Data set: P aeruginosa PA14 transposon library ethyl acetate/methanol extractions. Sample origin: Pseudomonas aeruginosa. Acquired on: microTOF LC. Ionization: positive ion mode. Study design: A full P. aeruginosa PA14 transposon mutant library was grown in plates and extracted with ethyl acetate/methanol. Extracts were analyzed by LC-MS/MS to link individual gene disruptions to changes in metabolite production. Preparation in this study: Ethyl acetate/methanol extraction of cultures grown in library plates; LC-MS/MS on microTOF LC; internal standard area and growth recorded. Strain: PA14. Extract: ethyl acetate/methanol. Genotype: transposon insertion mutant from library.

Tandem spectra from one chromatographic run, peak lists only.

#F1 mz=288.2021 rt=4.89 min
# m/z (Th),Abund
133.054,0.8
146.061,2.4
147.069,3.4
162.054,0.8
175.065,25.7
176.068,3.5
188.073,6.3
189.078,2.0
202.088,1.2
288.199,100.0

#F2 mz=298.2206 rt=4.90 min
# m/z (Th),Abund
159.069,22.5
160.075,6.9
172.076,25.8
173.080,10.4
174.050,7.2
175.064,8.2
184.076,10.0
210.096,13.0
296.202,12.2
298.218,100.0

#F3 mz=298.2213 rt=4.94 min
# m/z (Th),Abund
146.065,12.0
159.069,24.9
172.075,24.6
173.081,12.5
184.075,18.1
198.089,14.3
210.092,24.9
211.100,24.1
296.200,58.0
298.219,100.0

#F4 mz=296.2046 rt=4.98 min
# m/z (Th),Abund
158.060,18.6
159.068,72.3
172.075,26.7
183.068,39.7
184.077,43.4
196.079,26.1
198.091,15.0
210.091,49.3
211.099,29.7
296.202,100.0

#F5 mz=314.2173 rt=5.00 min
# m/z (Th),Abund
146.063,6.2
158.061,8.9
159.071,12.4
172.077,8.7
183.072,8.6
184.078,17.1
185.085,9.2
198.091,23.2
312.231,10.7
314.213,100.0

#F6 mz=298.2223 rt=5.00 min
# m/z (Th),Abund
146.062,1.8
158.060,3.3
159.069,29.5
160.074,3.4
172.076,14.3
184.076,7.4
186.090,6.4
198.094,6.1
296.198,3.1
298.219,100.0

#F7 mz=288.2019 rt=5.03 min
# m/z (Th),Abund
146.061,5.0
147.068,4.3
175.065,41.0
176.067,6.6
186.056,21.2
187.061,2.4
188.071,12.4
189.077,3.4
286.183,20.8
288.199,100.0

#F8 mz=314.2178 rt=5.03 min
# m/z (Th),Abund
159.069,49.3
160.074,9.7
172.076,32.9
175.063,5.6
184.079,15.1
185.085,8.6
186.091,8.0
198.092,16.5
312.234,100.0
314.214,56.4

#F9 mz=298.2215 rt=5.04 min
# m/z (Th),Abund
146.062,19.4
159.070,48.8
160.077,15.8
172.076,40.4
184.075,11.7
202.085,10.0
212.101,15.1
260.225,9.3
296.213,15.6
298.219,100.0

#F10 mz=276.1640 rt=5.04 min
# m/z (Th),Abund
146.064,13.7
147.065,15.3
148.071,8.7
174.086,8.7
175.066,100.0
188.069,30.0
202.084,20.3
203.941,9.7
258.156,9.2
274.183,36.3

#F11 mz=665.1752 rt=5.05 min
# m/z (Th),Abund
175.065,36.0
286.182,19.1
288.195,68.0
289.201,19.8
292.997,20.5
294.939,77.3
562.104,19.4
564.118,100.0
565.119,34.5
566.112,25.9

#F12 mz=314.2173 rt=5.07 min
# m/z (Th),Abund
146.061,9.8
159.069,18.5
172.076,16.4
174.055,9.0
175.063,33.3
184.076,10.8
188.072,16.9
198.092,8.7
312.233,24.4
314.213,100.0

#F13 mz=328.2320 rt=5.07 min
# m/z (Th),Abund
159.068,35.0
160.074,27.6
162.061,8.7
172.074,51.5
188.067,18.3
202.087,9.4
216.111,9.5
230.116,7.9
310.215,13.9
328.228,100.0

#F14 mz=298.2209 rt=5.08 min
# m/z (Th),Abund
159.071,13.6
168.083,3.1
172.077,13.6
174.057,2.5
175.066,2.2
184.077,32.3
185.084,20.4
186.088,4.3
198.095,2.2
298.219,100.0

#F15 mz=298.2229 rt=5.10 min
# m/z (Th),Abund
159.070,22.2
160.074,2.0
168.083,4.3
172.077,17.8
173.082,3.2
184.078,54.2
185.084,26.8
186.091,9.2
198.094,4.1
298.220,100.0

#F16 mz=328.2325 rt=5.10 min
# m/z (Th),Abund
159.070,37.1
160.073,17.6
162.058,14.2
172.077,49.2
173.078,14.8
175.063,21.2
176.070,12.7
185.083,22.5
216.103,14.0
328.232,100.0

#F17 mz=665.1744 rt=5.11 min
# m/z (Th),Abund
149.130,37.1
153.127,23.0
167.146,36.6
171.141,34.0
185.151,30.3
276.933,23.2
288.196,98.6
294.945,45.8
564.116,100.0
565.133,23.2

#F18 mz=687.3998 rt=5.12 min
# m/z (Th),Abund
197.042,26.5
309.172,100.0
310.175,28.3
315.105,23.2
333.128,16.2
347.377,15.1
395.281,47.4
533.133,15.1
541.331,34.9
687.390,68.0

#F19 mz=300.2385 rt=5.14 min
# m/z (Th),Abund
159.070,18.8
160.074,2.6
168.080,1.0
172.077,13.9
173.082,2.5
184.077,7.7
185.084,5.0
186.092,2.4
298.219,17.5
300.234,100.0

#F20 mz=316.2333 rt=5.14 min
# m/z (Th),Abund
159.070,29.0
162.056,10.5
172.076,8.6
174.058,4.0
175.063,11.9
186.089,8.2
188.072,6.3
298.219,3.9
314.212,28.3
316.229,100.0

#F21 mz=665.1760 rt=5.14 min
# m/z (Th),Abund
149.133,21.6
153.128,46.2
167.144,28.6
171.137,27.0
185.155,30.6
288.196,100.0
294.942,66.9
307.017,25.4
564.118,88.3
565.118,40.3

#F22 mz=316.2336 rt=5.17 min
# m/z (Th),Abund
146.059,5.1
159.069,42.2
162.058,9.5
172.077,10.4
175.064,10.5
186.093,11.4
188.074,5.9
298.220,4.8
314.214,18.9
316.230,100.0

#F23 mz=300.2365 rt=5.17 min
# m/z (Th),Abund
159.069,11.6
160.073,4.7
172.077,14.8
174.060,2.0
175.060,3.8
184.077,16.5
185.082,4.7
186.096,3.2
298.219,33.1
300.233,100.0

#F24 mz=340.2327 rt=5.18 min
# m/z (Th),Abund
159.070,14.3
160.077,15.0
172.079,18.1
184.074,27.3
185.083,17.7
196.079,14.3
198.094,24.7
238.124,17.1
322.221,14.6
340.231,100.0

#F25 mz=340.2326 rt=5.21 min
# m/z (Th),Abund
159.073,26.1
160.077,20.0
183.073,15.8
184.075,25.2
186.057,19.3
196.077,19.6
198.094,46.4
214.088,38.0
238.124,29.1
340.230,100.0

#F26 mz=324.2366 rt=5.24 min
# m/z (Th),Abund
146.033,6.4
159.067,24.3
160.078,14.0
172.076,51.7
184.077,24.7
185.084,10.2
198.090,35.0
199.095,9.0
210.093,6.4
324.235,100.0

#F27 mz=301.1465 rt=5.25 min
# m/z (Th),Abund
159.065,100.0
168.179,31.6
172.078,42.7
175.061,63.2
176.070,77.7
184.075,30.8
185.083,50.4
186.069,39.3
200.064,47.0
298.219,97.4

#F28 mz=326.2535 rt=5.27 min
# m/z (Th),Abund
159.069,13.1
160.075,4.9
172.077,47.5
173.082,10.3
184.077,16.8
185.085,6.9
186.092,5.2
198.093,17.8
324.234,39.9
326.250,100.0

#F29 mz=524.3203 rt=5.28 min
# m/z (Th),Abund
85.031,23.7
135.116,19.8
153.129,100.0
171.140,60.0
211.131,54.4
219.020,17.3
305.127,21.9
357.190,52.1
381.263,32.7
415.244,15.9

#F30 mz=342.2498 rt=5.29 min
# m/z (Th),Abund
159.069,27.5
162.054,6.9
172.077,27.1
173.086,7.3
175.060,11.0
176.069,7.0
230.112,5.9
324.235,9.5
325.237,5.3
342.246,100.0

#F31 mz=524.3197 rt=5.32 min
# m/z (Th),Abund
135.117,22.6
153.129,100.0
154.134,18.0
171.139,87.5
172.144,19.4
211.131,44.0
263.124,17.4
305.127,17.8
357.188,56.5
381.266,64.6

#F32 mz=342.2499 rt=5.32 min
# m/z (Th),Abund
158.061,29.5
159.068,82.8
160.075,25.8
172.078,100.0
173.084,41.5
176.073,17.3
186.094,24.1
244.137,15.3
254.155,16.2
324.234,47.9

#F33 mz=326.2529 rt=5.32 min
# m/z (Th),Abund
146.030,6.6
159.066,23.0
172.075,50.0
173.083,11.9
184.077,15.0
190.034,17.2
198.091,10.2
284.229,8.0
324.232,24.1
326.249,100.0

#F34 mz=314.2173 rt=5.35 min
# m/z (Th),Abund
146.059,8.2
159.065,5.9
170.096,11.9
174.055,11.2
175.065,32.9
176.075,5.9
188.074,20.0
189.079,6.9
312.221,5.9
314.215,100.0

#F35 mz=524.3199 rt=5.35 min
# m/z (Th),Abund
111.117,13.4
135.117,13.2
153.131,66.2
154.136,14.0
171.138,54.8
211.131,50.1
260.153,11.4
357.189,100.0
381.261,80.9
502.247,10.3

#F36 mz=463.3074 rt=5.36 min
# m/z (Th),Abund
168.022,7.9
200.082,6.2
235.135,7.9
237.084,7.4
281.132,6.9
284.143,8.6
301.993,7.4
338.126,9.1
377.205,6.7
463.304,100.0

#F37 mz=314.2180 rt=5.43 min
# m/z (Th),Abund
146.061,16.8
147.069,4.2
174.054,11.6
175.063,35.4
176.066,6.4
186.056,11.7
188.071,21.2
214.103,3.8
312.215,3.6
314.215,100.0

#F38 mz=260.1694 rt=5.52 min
# m/z (Th),Abund
133.054,9.3
146.061,18.5
147.068,22.7
159.073,5.0
175.062,100.0
176.071,16.3
186.059,10.6
187.065,10.6
188.073,10.8
202.087,8.3

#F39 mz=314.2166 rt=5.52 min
# m/z (Th),Abund
132.052,6.0
146.063,25.7
174.056,11.6
175.066,37.2
176.068,7.7
186.056,5.8
188.074,24.6
203.086,7.9
312.204,11.0
314.213,100.0

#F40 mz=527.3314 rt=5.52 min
# m/z (Th),Abund
211.128,12.2
301.085,11.7
313.099,22.1
327.118,15.1
341.126,13.8
381.270,16.9
382.245,13.5
509.316,100.0
510.317,45.7
527.330,25.5

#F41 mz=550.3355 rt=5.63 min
# m/z (Th),Abund
85.030,46.2
137.141,27.4
153.132,51.6
171.140,42.5
179.142,36.5
211.132,100.0
237.148,66.1
357.182,39.3
383.202,45.2
407.280,89.3

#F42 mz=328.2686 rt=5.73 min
# m/z (Th),Abund
146.038,16.4
158.061,12.1
159.071,100.0
160.070,30.4
172.075,70.3
184.077,12.9
185.082,45.7
190.032,13.2
211.084,12.1
326.248,73.6

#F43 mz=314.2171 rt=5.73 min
# m/z (Th),Abund
133.052,10.0
146.056,19.3
174.055,12.3
175.064,35.4
176.064,16.2
186.059,9.1
188.069,21.9
203.081,8.3
296.339,11.1
314.214,100.0

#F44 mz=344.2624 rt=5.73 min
# m/z (Th),Abund
159.067,32.2
162.053,23.3
171.134,8.2
186.087,15.1
188.074,11.6
189.075,8.9
313.158,8.4
326.241,8.0
342.247,26.9
344.263,100.0

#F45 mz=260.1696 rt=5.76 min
# m/z (Th),Abund
118.069,4.3
146.057,10.3
147.066,7.5
158.061,4.3
175.063,44.2
177.072,5.1
186.050,4.7
188.071,10.6
258.147,6.7
260.166,100.0

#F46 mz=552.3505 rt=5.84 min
# m/z (Th),Abund
153.128,34.7
163.147,30.2
164.148,14.1
171.144,36.5
181.160,53.5
199.168,34.9
211.130,37.5
357.189,100.0
385.216,29.0
409.291,98.2

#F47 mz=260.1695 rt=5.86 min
# m/z (Th),Abund
146.057,8.2
147.064,10.1
174.057,6.9
175.064,31.3
186.055,9.7
188.071,10.1
189.078,5.2
244.163,5.7
258.149,7.0
260.166,100.0

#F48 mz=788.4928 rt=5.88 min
# m/z (Th),Abund
89.060,18.8
166.103,13.2
177.115,15.5
246.119,13.5
310.189,17.5
311.295,100.0
312.298,25.7
331.186,12.5
377.207,22.1
483.722,12.2

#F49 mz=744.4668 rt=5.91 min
# m/z (Th),Abund
89.062,14.5
133.085,16.2
140.077,18.2
144.081,11.6
166.094,11.3
177.113,10.4
235.193,11.3
311.293,100.0
312.302,44.8
568.492,12.7

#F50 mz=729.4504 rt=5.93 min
# m/z (Th),Abund
133.090,13.0
166.105,13.8
221.157,12.7
311.295,59.7
315.103,50.1
316.108,12.7
437.319,68.3
438.329,17.6
583.371,17.0
729.442,100.0

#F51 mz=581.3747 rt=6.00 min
# m/z (Th),Abund
211.133,11.9
237.149,9.7
250.175,11.6
277.202,10.2
296.231,10.5
357.188,12.8
358.179,21.6
411.241,12.2
435.307,77.0
581.366,100.0

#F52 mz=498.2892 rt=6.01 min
# m/z (Th),Abund
156.072,10.6
168.006,10.1
174.057,13.0
175.056,9.3
181.122,23.9
191.060,38.8
192.056,28.5
221.157,8.8
276.165,100.0
277.168,18.1

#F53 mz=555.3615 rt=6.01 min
# m/z (Th),Abund
186.090,15.1
270.186,21.8
299.192,16.9
300.090,18.1
313.100,17.2
340.320,15.1
351.787,12.4
537.353,100.0
538.352,41.1
555.357,32.0

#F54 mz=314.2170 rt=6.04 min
# m/z (Th),Abund
174.055,20.3
175.061,71.5
176.071,20.9
188.076,12.7
190.076,7.3
296.183,7.5
296.327,11.0
312.201,8.4
312.364,7.1
314.213,100.0

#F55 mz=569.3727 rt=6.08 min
# m/z (Th),Abund
123.115,32.6
241.164,31.3
242.155,43.7
286.166,45.8
311.300,69.5
368.355,100.0
369.359,47.9
423.301,97.9
424.316,41.0
567.515,36.8

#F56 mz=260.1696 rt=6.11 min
# m/z (Th),Abund
146.059,13.7
147.066,7.9
175.065,35.3
186.059,14.7
188.070,12.9
189.084,3.8
200.091,3.8
214.133,4.5
258.152,9.8
260.169,100.0

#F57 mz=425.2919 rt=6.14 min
# m/z (Th),Abund
165.127,3.8
189.006,4.9
210.122,4.2
279.190,4.5
289.013,17.0
301.142,4.2
301.306,4.5
307.020,14.8
341.204,4.4
425.287,100.0

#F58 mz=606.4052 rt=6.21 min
# m/z (Th),Abund
133.093,6.6
146.062,6.8
188.095,7.9
277.209,10.5
283.176,7.0
290.235,10.1
317.199,7.2
322.225,6.8
421.240,8.8
606.400,100.0

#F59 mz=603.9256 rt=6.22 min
# m/z (Th),Abund
168.006,39.5
188.104,100.0
251.144,48.7
290.170,43.4
310.222,38.2
333.190,38.2
375.202,65.8
448.769,47.4
569.314,47.4
571.353,39.5

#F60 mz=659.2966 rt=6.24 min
# m/z (Th),Abund
147.111,4.2
284.260,4.1
340.291,4.9
391.167,6.1
393.077,4.5
394.089,8.1
581.260,4.5
582.246,5.8
638.293,5.4
659.292,100.0

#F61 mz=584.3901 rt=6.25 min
# m/z (Th),Abund
87.034,5.5
188.095,7.5
221.147,5.5
258.141,5.5
289.019,6.2
333.190,7.9
380.417,8.2
487.330,6.8
525.755,6.8
584.382,100.0

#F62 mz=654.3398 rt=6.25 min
# m/z (Th),Abund
153.124,10.6
168.008,11.8
337.021,40.2
393.084,45.5
440.008,11.8
525.179,13.4
581.242,100.0
582.243,25.2
637.308,27.1
638.312,10.9

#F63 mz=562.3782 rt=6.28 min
# m/z (Th),Abund
133.083,5.3
144.080,7.2
161.112,6.9
175.067,5.6
274.153,4.8
289.188,4.8
334.291,5.0
463.235,5.2
560.372,8.2
562.371,100.0

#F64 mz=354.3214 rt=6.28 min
# m/z (Th),Abund
117.073,34.8
125.060,20.8
159.063,100.0
172.081,20.3
173.141,17.1
212.150,15.0
221.194,14.4
286.176,13.9
293.926,16.6
301.249,14.4

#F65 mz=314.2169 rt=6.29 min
# m/z (Th),Abund
146.056,30.9
159.067,34.3
164.087,22.1
174.061,40.3
175.063,100.0
176.063,30.4
188.070,64.1
189.078,35.4
200.072,33.1
312.196,33.1

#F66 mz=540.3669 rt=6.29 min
# m/z (Th),Abund
144.080,100.0
166.085,73.9
216.095,80.4
244.172,60.9
260.194,89.1
313.327,56.5
442.336,58.7
497.295,78.2
537.348,89.1
538.424,65.2

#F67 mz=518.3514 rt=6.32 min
# m/z (Th),Abund
124.085,7.7
144.080,9.0
175.143,6.7
177.109,8.0
285.195,7.7
367.279,8.5
391.851,8.0
447.229,7.5
515.381,11.1
518.347,100.0

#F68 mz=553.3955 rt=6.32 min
# m/z (Th),Abund
95.085,10.8
187.143,14.1
223.058,18.5
243.127,9.4
270.191,18.5
313.181,100.0
355.075,8.4
357.195,10.4
453.234,9.1
550.624,12.1

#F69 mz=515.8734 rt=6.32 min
# m/z (Th),Abund
80.050,80.4
102.089,89.2
177.114,80.4
258.151,60.9
260.155,80.4
283.175,67.4
314.208,69.6
359.780,71.8
368.281,100.0
376.250,63.1

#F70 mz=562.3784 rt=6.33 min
# m/z (Th),Abund
81.063,10.7
97.065,10.4
163.151,53.6
181.157,100.0
182.165,17.6
191.179,10.1
192.181,10.4
199.168,25.9
559.418,11.7
560.413,11.2

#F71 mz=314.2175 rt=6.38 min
# m/z (Th),Abund
146.065,36.6
147.072,31.7
174.058,31.7
175.065,100.0
188.071,73.2
189.078,35.4
203.094,30.5
213.079,36.0
296.330,46.3
312.196,64.6

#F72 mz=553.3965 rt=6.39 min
# m/z (Th),Abund
216.123,11.2
224.054,12.0
243.057,11.6
247.048,11.6
263.193,15.4
287.190,11.2
313.179,100.0
314.182,30.3
315.191,11.6
426.224,15.7

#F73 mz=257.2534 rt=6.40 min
# m/z (Th),Abund
128.064,27.1
147.064,86.4
159.068,41.5
160.070,23.7
175.065,100.0
176.076,35.6
186.051,61.9
188.074,60.2
189.075,25.4
203.094,22.9

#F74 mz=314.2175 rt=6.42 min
# m/z (Th),Abund
105.067,20.5
146.057,38.6
172.077,25.6
175.064,100.0
176.072,34.1
186.055,50.0
188.073,59.1
202.087,40.9
296.343,25.0
312.200,31.2

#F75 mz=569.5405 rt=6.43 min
# m/z (Th),Abund
95.014,4.7
98.104,3.8
99.060,3.9
115.060,4.1
131.088,6.4
286.180,4.8
313.296,11.3
317.252,16.9
331.302,10.7
569.533,100.0

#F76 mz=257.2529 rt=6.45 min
# m/z (Th),Abund
95.079,13.7
97.065,13.7
130.071,16.2
146.054,17.3
174.059,14.2
175.064,100.0
176.072,17.8
183.076,16.2
186.056,23.9
188.075,44.2

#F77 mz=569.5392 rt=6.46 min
# m/z (Th),Abund
163.109,25.1
199.100,16.9
222.162,17.3
239.237,31.2
286.180,21.6
294.060,100.0
313.286,19.5
317.246,22.1
331.296,17.3
567.252,29.9

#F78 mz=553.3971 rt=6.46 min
# m/z (Th),Abund
263.190,17.3
270.178,13.4
313.177,100.0
314.184,23.4
315.185,13.1
319.017,10.3
342.169,10.1
405.366,9.8
550.620,13.7
553.392,32.7

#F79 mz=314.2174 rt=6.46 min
# m/z (Th),Abund
146.063,18.9
162.053,14.3
174.053,16.2
175.064,38.3
186.060,13.8
188.070,42.1
189.079,13.6
296.330,16.2
312.193,17.4
314.213,100.0

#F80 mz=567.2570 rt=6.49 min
# m/z (Th),Abund
247.241,3.1
251.042,3.5
267.069,3.5
283.080,2.3
289.193,2.1
294.063,100.0
295.068,21.3
331.293,2.2
368.344,2.1
567.249,42.3

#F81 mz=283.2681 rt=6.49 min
# m/z (Th),Abund
83.055,6.1
96.057,6.6
97.103,7.9
146.068,10.1
175.066,24.2
186.056,100.0
188.074,13.6
201.079,8.6
202.088,10.4
212.067,6.1

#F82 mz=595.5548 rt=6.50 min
# m/z (Th),Abund
117.038,5.8
135.091,4.4
313.283,4.1
325.267,5.4
331.299,4.4
343.262,12.1
423.743,4.3
577.527,8.2
578.537,6.9
595.551,100.0

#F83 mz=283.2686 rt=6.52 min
# m/z (Th),Abund
120.058,14.1
163.114,14.4
175.062,38.4
186.056,100.0
188.067,13.4
200.070,25.7
201.076,17.1
202.089,21.0
226.098,51.0
227.103,21.3

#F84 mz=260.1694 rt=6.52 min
# m/z (Th),Abund
146.062,5.5
147.064,6.4
162.053,8.0
175.062,32.7
176.067,4.8
186.057,8.0
188.069,8.0
189.077,14.9
258.149,6.2
260.166,100.0

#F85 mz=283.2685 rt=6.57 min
# m/z (Th),Abund
93.070,7.1
146.062,28.0
147.065,12.0
174.057,23.6
175.060,11.6
186.057,100.0
188.066,21.1
197.090,7.3
201.079,15.6
202.085,7.3

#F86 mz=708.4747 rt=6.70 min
# m/z (Th),Abund
83.084,8.1
166.086,13.1
289.005,25.2
305.034,8.4
307.035,15.0
314.209,19.7
333.988,28.9
485.348,16.3
567.277,8.1
708.466,100.0

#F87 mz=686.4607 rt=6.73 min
# m/z (Th),Abund
134.092,60.4
135.113,62.1
188.108,70.7
204.096,63.8
221.138,70.7
331.177,100.0
377.220,91.4
455.328,58.6
595.322,63.8
661.792,79.3

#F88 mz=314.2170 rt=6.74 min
# m/z (Th),Abund
147.070,12.7
172.073,17.2
175.062,96.1
176.045,10.1
188.073,18.0
190.076,18.6
216.110,11.8
296.348,18.9
312.196,23.7
314.213,100.0

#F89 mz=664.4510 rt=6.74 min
# m/z (Th),Abund
89.062,7.7
144.081,7.7
171.015,11.1
177.113,15.0
286.188,7.9
288.195,11.5
495.272,10.2
551.312,7.7
611.385,7.7
664.442,100.0

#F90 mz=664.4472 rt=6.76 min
# m/z (Th),Abund
144.076,8.5
166.086,9.2
188.104,12.6
221.144,9.2
283.173,8.6
288.201,7.8
307.020,8.8
495.265,9.5
653.342,6.7
664.440,100.0

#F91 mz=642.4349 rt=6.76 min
# m/z (Th),Abund
144.083,6.1
171.008,13.1
177.115,3.8
240.927,3.7
260.163,4.6
286.181,5.1
319.804,4.3
391.304,11.9
591.564,4.9
642.428,100.0

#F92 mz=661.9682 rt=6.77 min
# m/z (Th),Abund
144.073,46.8
147.119,49.3
166.086,48.0
175.086,54.5
377.209,93.5
383.133,61.0
439.207,100.0
495.259,89.6
496.267,41.6
617.420,49.3

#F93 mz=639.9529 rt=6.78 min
# m/z (Th),Abund
133.081,73.6
144.075,100.0
188.100,42.5
221.132,48.3
223.133,40.2
377.222,39.1
441.324,40.2
507.287,39.1
557.362,36.8
617.405,43.7

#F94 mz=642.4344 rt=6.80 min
# m/z (Th),Abund
153.006,4.7
171.011,3.4
189.026,5.1
286.177,3.8
377.214,4.0
391.314,10.3
392.289,3.9
628.909,3.3
640.422,3.7
642.425,100.0

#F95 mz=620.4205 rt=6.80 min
# m/z (Th),Abund
89.062,2.2
97.103,3.3
117.088,2.3
166.090,2.2
188.113,2.5
260.163,3.1
333.192,2.5
349.174,3.9
617.443,2.2
620.415,100.0

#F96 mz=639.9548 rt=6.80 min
# m/z (Th),Abund
144.081,67.2
153.006,58.6
158.062,53.5
177.106,51.7
286.188,100.0
289.150,55.2
415.127,63.8
472.253,58.6
511.920,86.2
606.886,89.6

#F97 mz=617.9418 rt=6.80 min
# m/z (Th),Abund
133.083,52.0
144.081,93.5
164.112,52.0
166.090,52.0
177.118,57.1
283.173,45.5
298.194,45.5
377.213,100.0
437.245,46.8
577.323,50.6

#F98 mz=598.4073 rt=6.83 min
# m/z (Th),Abund
89.060,1.9
133.091,3.3
144.081,2.2
166.086,2.4
283.178,2.3
359.214,1.5
421.241,1.6
497.288,1.4
596.289,4.0
598.399,100.0

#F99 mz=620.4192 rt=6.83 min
# m/z (Th),Abund
144.078,18.2
177.106,8.2
201.075,7.0
283.166,7.7
298.326,8.4
353.715,9.6
367.049,7.5
446.288,7.0
577.334,9.3
620.422,100.0

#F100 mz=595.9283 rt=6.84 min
# m/z (Th),Abund
87.046,35.0
144.075,100.0
166.088,68.3
177.110,55.8
283.175,55.8
284.186,44.2
286.180,59.2
375.247,69.2
525.289,34.2
575.261,43.3

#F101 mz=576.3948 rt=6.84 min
# m/z (Th),Abund
111.083,1.8
133.080,1.9
144.077,2.8
166.093,2.1
177.123,1.8
259.167,1.8
333.192,2.8
419.231,1.8
537.313,2.3
576.387,100.0

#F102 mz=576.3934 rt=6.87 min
# m/z (Th),Abund
73.027,55.4
144.076,100.0
166.098,87.8
177.112,81.1
178.137,45.9
422.247,47.3
455.327,48.6
486.655,50.0
537.320,52.7
569.328,64.9

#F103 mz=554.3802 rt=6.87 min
# m/z (Th),Abund
144.073,2.1
165.134,2.2
167.089,1.7
188.104,2.2
244.142,1.7
299.339,1.7
377.204,3.2
457.397,2.1
546.997,1.9
554.372,100.0

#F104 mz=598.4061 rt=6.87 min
# m/z (Th),Abund
188.104,11.7
253.310,11.3
315.192,11.3
378.331,14.2
429.271,13.4
511.400,14.6
569.297,12.1
586.335,15.0
596.276,40.1
598.398,100.0

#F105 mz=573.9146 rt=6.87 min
# m/z (Th),Abund
85.101,16.6
89.060,20.8
111.117,14.5
166.086,29.4
177.112,16.2
242.988,18.3
333.188,18.3
499.364,16.6
551.283,14.9
571.416,100.0

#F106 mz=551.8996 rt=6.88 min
# m/z (Th),Abund
85.101,49.1
107.069,37.5
109.097,35.8
133.090,100.0
144.077,60.0
166.094,65.0
175.093,35.0
177.116,80.8
286.183,44.2
421.253,53.3

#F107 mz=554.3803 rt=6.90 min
# m/z (Th),Abund
132.070,2.5
144.081,2.1
177.111,2.3
183.223,2.2
270.182,4.5
288.191,2.3
333.186,2.6
442.324,2.5
552.638,2.6
554.374,100.0

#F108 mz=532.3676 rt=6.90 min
# m/z (Th),Abund
104.995,3.4
144.081,3.4
166.094,2.9
177.114,3.0
188.112,3.1
391.171,2.8
474.388,3.2
523.361,2.9
529.379,2.9
532.362,100.0

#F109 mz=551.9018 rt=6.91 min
# m/z (Th),Abund
133.086,67.5
134.085,67.5
166.086,100.0
199.094,70.0
216.105,95.0
229.152,92.5
272.205,75.0
296.336,77.5
355.250,80.0
485.391,72.5

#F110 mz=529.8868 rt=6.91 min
# m/z (Th),Abund
144.082,34.7
166.094,33.9
177.106,22.0
215.094,23.7
284.196,25.4
377.192,26.3
441.306,21.2
457.302,28.0
512.352,22.0
527.386,100.0

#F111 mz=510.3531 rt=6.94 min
# m/z (Th),Abund
155.071,8.3
333.187,4.3
339.100,4.7
484.311,4.9
493.217,6.5
507.366,7.8
510.348,100.0

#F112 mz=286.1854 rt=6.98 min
# m/z (Th),Abund
146.061,11.2
159.071,8.7
174.057,9.1
175.063,62.2
186.057,52.0
188.076,24.6
200.067,9.8
201.075,9.4
202.086,15.4
286.184,100.0

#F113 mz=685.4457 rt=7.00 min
# m/z (Th),Abund
439.200,1.8
496.280,1.6
497.282,3.0
552.325,1.9
643.298,12.4
644.307,5.5
645.280,2.0
661.307,1.7
683.240,1.4
685.440,100.0

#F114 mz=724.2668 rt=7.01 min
# m/z (Th),Abund
359.049,3.1
439.198,3.4
667.203,5.8
683.233,42.9
684.240,10.1
685.232,19.9
685.438,100.0
686.237,4.5
686.441,36.1
703.451,3.0

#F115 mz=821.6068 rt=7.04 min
# m/z (Th),Abund
157.085,5.3
161.104,11.1
197.225,5.8
217.118,5.1
232.124,6.0
258.141,5.8
488.363,4.5
685.432,13.1
686.458,4.6
821.597,100.0

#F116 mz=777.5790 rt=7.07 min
# m/z (Th),Abund
118.090,5.7
133.105,4.6
260.184,4.6
297.325,4.2
348.341,4.2
440.209,4.4
607.396,10.9
608.395,12.6
757.627,5.0
777.569,100.0

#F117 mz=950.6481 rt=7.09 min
# m/z (Th),Abund
286.183,100.0
287.184,16.7
288.198,83.1
289.199,13.2

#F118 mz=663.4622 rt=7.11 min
# m/z (Th),Abund
327.082,18.8
383.142,43.5
439.203,79.4
440.207,15.5
495.268,100.0
496.270,26.5
551.328,88.2
552.336,23.3
607.394,32.7
608.393,14.9
